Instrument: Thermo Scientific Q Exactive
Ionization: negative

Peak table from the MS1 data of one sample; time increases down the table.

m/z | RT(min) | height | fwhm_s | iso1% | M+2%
165.019 | 9.29 | 5.9e4 | 18 | - | -
73.029 | 9.31 | 3.9e5 | 20 | - | -
332.145 | 9.31 | 3.4e5 | 31 | 11 | -
112.052 | 9.31 | 2.5e5 | 6 | - | -
137.024 | 9.31 | 8.3e4 | 31 | - | -
342.016 | 9.31 | 6.0e4 | 14 | - | -
145.041 | 9.31 | 4.0e4 | 18 | - | -
140.963 | 9.34 | 1.5e5 | 20 | - | -
176.984 | 9.34 | 8.5e4 | 31 | - | -
163.040 | 9.34 | 3.9e4 | 18 | - | -
126.905 | 9.36 | 4.1e5 | 23 | - | -
112.052 | 9.38 | 3.0e5 | 14 | - | -
148.952 | 9.38 | 5.9e4 | 28 | - | -
157.098 | 9.41 | 2.6e5 | 13 | - | -
130.061 | 9.41 | 1.1e5 | 13 | - | -
130.073 | 9.41 | 3.9e4 | 6 | - | -
141.071 | 9.43 | 1.3e5 | 16 | - | -
188.939 | 9.43 | 1.3e5 | 25 | - | -
180.926 | 9.43 | 7.0e4 | 28 | - | -
101.981 | 9.43 | 5.0e4 | 21 | - | -
139.088 | 9.43 | 4.0e4 | 9 | - | -
204.970 | 9.46 | 2.3e5 | 70 | - | -
136.892 | 9.46 | 9.3e4 | 23 | - | -
123.989 | 9.46 | 8.1e4 | 17 | - | -
206.950 | 9.46 | 3.9e4 | 20 | - | -
181.009 | 9.48 | 3.3e5 | 77 | - | -
134.894 | 9.48 | 2.8e5 | 18 | - | -
162.960 | 9.48 | 2.5e5 | 72 | - | -
228.932 | 9.48 | 1.5e5 | 18 | - | -
256.996 | 9.48 | 6.7e4 | 20 | - | -
286.974 | 9.48 | 6.7e4 | 30 | - | -
294.904 | 9.48 | 5.3e4 | 17 | - | -
310.935 | 9.48 | 4.6e4 | 17 | - | -
270.942 | 9.50 | 1.0e5 | 20 | - | -
219.077 | 9.50 | 9.4e4 | 18 | - | -
246.898 | 9.50 | 5.7e4 | 18 | - | -
207.945 | 9.50 | 4.1e4 | 16 | - | -
116.928 | 9.53 | 4.3e5 | 37 | - | -
128.082 | 9.53 | 5.5e4 | 20 | - | -
87.020 | 9.53 | 5.2e4 | 23 | - | -
235.072 | 9.53 | 5.1e4 | 23 | - | -
99.047 | 9.55 | 6.5e4 | 30 | - | -
159.102 | 9.55 | 5.0e4 | 16 | - | -
228.205 | 9.55 | 4.4e4 | 21 | - | -
199.097 | 9.55 | 4.1e4 | 7 | - | -
131.138 | 9.57 | 2.4e5 | 7 | - | -
274.096 | 9.57 | 6.9e4 | 18 | - | -
250.112 | 9.57 | 6.5e4 | 8 | - | -
342.016 | 9.57 | 5.9e4 | 13 | - | -
210.038 | 9.57 | 4.6e4 | 21 | - | -
312.038 | 9.57 | 4.4e4 | 7 | - | -
272.099 | 9.60 | 3.8e5 | 20 | - | -
252.083 | 9.60 | 2.2e5 | 15 | - | -
204.055 | 9.60 | 2.0e5 | 17 | - | -
228.064 | 9.60 | 1.6e5 | 15 | - | -
241.217 | 9.60 | 1.6e5 | 183 | - | -
276.044 | 9.60 | 1.4e5 | 17 | - | -
389.128 | 9.60 | 9.5e4 | 8 | - | -
190.043 | 9.60 | 9.4e4 | 10 | - | -
328.069 | 9.60 | 9.3e4 | 22 | - | -
265.148 | 9.60 | 8.2e4 | 18 | - | -
318.055 | 9.60 | 8.0e4 | 17 | - | -
145.050 | 9.60 | 7.7e4 | 20 | - | -
115.921 | 9.60 | 5.5e4 | 13 | - | -
116.043 | 9.60 | 4.8e4 | 8 | - | -
227.075 | 9.60 | 4.8e4 | 10 | - | -
261.182 | 9.62 | 4.6e5 | 11 | 13 | -
214.070 | 9.62 | 3.1e5 | 13 | - | -
188.046 | 9.62 | 2.6e5 | 17 | - | -
246.028 | 9.62 | 1.9e5 | 17 | - | -
317.102 | 9.62 | 1.4e5 | 14 | - | -
134.866 | 9.62 | 1.3e5 | 22 | - | -
136.863 | 9.62 | 1.1e5 | 8 | - | -
323.157 | 9.62 | 1.0e5 | 10 | - | -
448.196 | 9.62 | 1.0e5 | 10 | - | -
171.066 | 9.62 | 8.4e4 | 13 | - | -
269.212 | 9.62 | 8.3e4 | 22 | - | -
299.138 | 9.62 | 8.2e4 | 10 | - | -
365.167 | 9.62 | 7.8e4 | 10 | - | -
213.186 | 9.62 | 7.3e4 | 139 | - | -
319.097 | 9.62 | 6.0e4 | 8 | - | -
126.031 | 9.62 | 5.1e4 | 13 | - | -
248.057 | 9.62 | 4.9e4 | 10 | - | -
89.926 | 9.62 | 4.9e4 | 14 | - | -
459.126 | 9.62 | 4.7e4 | 8 | - | -
294.010 | 9.62 | 4.4e4 | 10 | - | -
180.038 | 9.62 | 4.0e4 | 7 | - | -
122.033 | 9.64 | 2.2e5 | 278 | - | -
293.176 | 9.64 | 1.5e5 | 22 | - | -
359.150 | 9.64 | 1.2e5 | 14 | - | -
317.139 | 9.64 | 1.2e5 | 10 | - | -
294.094 | 9.64 | 1.1e5 | 18 | - | -
343.172 | 9.64 | 1.1e5 | 14 | - | -
125.097 | 9.64 | 6.3e4 | 24 | - | -
339.200 | 9.64 | 5.7e4 | 11 | - | -
85.029 | 9.67 | 1.5e5 | 74 | - | -
128.072 | 9.67 | 1.4e5 | 51 | - | -
307.047 | 9.67 | 6.7e4 | 14 | - | -
118.969 | 9.67 | 6.6e4 | 52 | - | -
248.024 | 9.67 | 6.3e4 | 13 | - | -
114.936 | 9.67 | 5.8e4 | 15 | - | -
336.149 | 9.67 | 4.7e4 | 10 | - | -
76.031 | 9.67 | 4.5e4 | 39 | - | -
131.138 | 9.69 | 2.6e5 | 7 | - | -
246.066 | 9.69 | 2.5e5 | 18 | - | -
268.122 | 9.69 | 1.7e5 | 14 | - | -
138.987 | 9.69 | 9.7e4 | 18 | - | -
279.233 | 9.69 | 6.4e4 | 20 | - | -
100.004 | 9.69 | 6.0e4 | 11 | - | -
239.060 | 9.69 | 4.7e4 | 20 | - | -
121.944 | 9.69 | 4.1e4 | 31 | - | -
174.056 | 9.69 | 4.0e4 | 21 | - | -
92.928 | 9.71 | 8.0e4 | 21 | - | -
297.243 | 9.71 | 6.5e4 | 14 | - | -
399.143 | 9.71 | 4.9e4 | 15 | - | -
147.946 | 9.71 | 4.6e4 | 22 | - | -
126.996 | 9.71 | 4.0e4 | 15 | - | -
129.050 | 9.71 | 4.0e4 | 38 | - | -
136.863 | 9.74 | 9.1e4 | 11 | - | -
354.102 | 9.74 | 8.0e4 | 18 | - | -
289.080 | 9.74 | 5.7e4 | 20 | - | -
282.252 | 9.74 | 5.3e4 | 15 | - | -
358.047 | 9.74 | 4.4e4 | 13 | - | -
145.087 | 9.74 | 4.1e4 | 40 | - | -
192.958 | 9.74 | 3.8e4 | 30 | - | -
105.038 | 9.76 | 4.2e5 | 54 | - | -
370.080 | 9.76 | 6.0e4 | 11 | - | -
155.108 | 9.76 | 4.6e4 | 71 | - | -
204.913 | 9.78 | 5.2e4 | 43 | - | -
158.989 | 9.78 | 4.3e4 | 36 | - | -
106.041 | 9.81 | 3.3e5 | 8 | - | -
133.050 | 9.81 | 1.4e5 | 33 | - | -
246.981 | 9.81 | 1.3e5 | 70 | - | -
151.061 | 9.81 | 7.9e4 | 38 | - | -
122.025 | 9.81 | 5.5e4 | 108 | - | -
220.944 | 9.81 | 4.6e4 | 28 | - | -
146.046 | 9.81 | 4.6e4 | 24 | - | -
103.040 | 9.83 | 2.7e5 | 61 | - | -
143.991 | 9.83 | 1.2e5 | 61 | - | -
270.942 | 9.83 | 1.0e5 | 44 | - | -
175.984 | 9.83 | 6.8e4 | 28 | - | -
158.939 | 9.83 | 6.3e4 | 16 | - | -
222.937 | 9.83 | 5.4e4 | 42 | - | -
213.015 | 9.83 | 5.3e4 | 30 | - | -
176.983 | 9.83 | 5.3e4 | 10 | - | -
156.965 | 9.83 | 4.6e4 | 26 | - | -
197.020 | 9.83 | 4.2e4 | 74 | - | -
148.101 | 9.85 | 1.1e5 | 10 | - | -
301.120 | 9.85 | 1.1e5 | 11 | - | -
94.005 | 9.85 | 8.6e4 | 102 | - | -
219.007 | 9.88 | 5.6e4 | 42 | - | -
157.070 | 9.88 | 3.9e4 | 39 | - | -
217.105 | 9.90 | 4.7e4 | 27 | - | -
319.077 | 9.92 | 1.5e5 | 17 | - | -
206.002 | 9.92 | 1.3e5 | 21 | - | -
100.040 | 9.92 | 1.2e5 | 29 | - | -
232.026 | 9.92 | 8.0e4 | 21 | - | -
294.001 | 9.92 | 7.4e4 | 17 | - | -
137.024 | 9.92 | 7.3e4 | 118 | - | -
270.039 | 9.92 | 7.2e4 | 14 | - | -
326.001 | 9.92 | 5.9e4 | 20 | - | -
244.032 | 9.92 | 4.1e4 | 19 | - | -
103.004 | 9.92 | 4.1e4 | 43 | - | -
234.976 | 9.95 | 4.3e5 | 55 | - | -
233.021 | 9.95 | 2.6e5 | 21 | - | -
188.036 | 9.95 | 1.4e5 | 21 | - | -
222.012 | 9.95 | 7.3e4 | 24 | - | -
264.022 | 9.95 | 6.5e4 | 19 | - | -
87.020 | 9.95 | 4.2e4 | 94 | - | -
112.986 | 9.97 | 2.5e5 | 105 | - | -
236.992 | 9.97 | 5.5e4 | 34 | - | -
105.989 | 10.00 | 3.8e5 | 135 | - | -
141.070 | 10.00 | 1.7e5 | 24 | - | -
324.006 | 10.00 | 1.4e5 | 19 | - | -
149.043 | 10.00 | 1.3e5 | 21 | - | -
306.033 | 10.00 | 9.4e4 | 19 | - | -
149.041 | 10.00 | 6.8e4 | 20 | - | -
144.030 | 10.02 | 2.3e5 | 36 | 8 | -
148.101 | 10.02 | 2.0e5 | 9 | - | -
126.020 | 10.02 | 9.8e4 | 40 | - | -
290.056 | 10.02 | 8.6e4 | 21 | - | -
346.025 | 10.02 | 4.2e4 | 20 | - | -
130.133 | 10.04 | 1.3e5 | 9 | - | -
115.004 | 10.04 | 1.3e5 | 11 | - | -
223.020 | 10.07 | 1.5e5 | 33 | - | -
299.006 | 10.07 | 9.6e4 | 30 | - | -
283.029 | 10.07 | 8.4e4 | 30 | - | -
151.043 | 10.07 | 4.4e4 | 23 | - | -
179.035 | 10.07 | 4.0e4 | 19 | - | -
236.971 | 10.09 | 1.6e5 | 37 | - | -
147.986 | 10.09 | 1.6e5 | 21 | - | -
220.996 | 10.09 | 1.0e5 | 30 | - | -
280.957 | 10.09 | 4.3e4 | 34 | - | -
202.026 | 10.11 | 3.1e5 | 66 | 17 | -
140.964 | 10.11 | 1.7e5 | 11 | - | -
123.989 | 10.11 | 1.0e5 | 43 | - | -
256.996 | 10.11 | 8.3e4 | 30 | - | -
235.974 | 10.11 | 7.1e4 | 38 | - | -
240.964 | 10.11 | 5.7e4 | 30 | - | -
322.968 | 10.11 | 3.9e4 | 26 | - | -
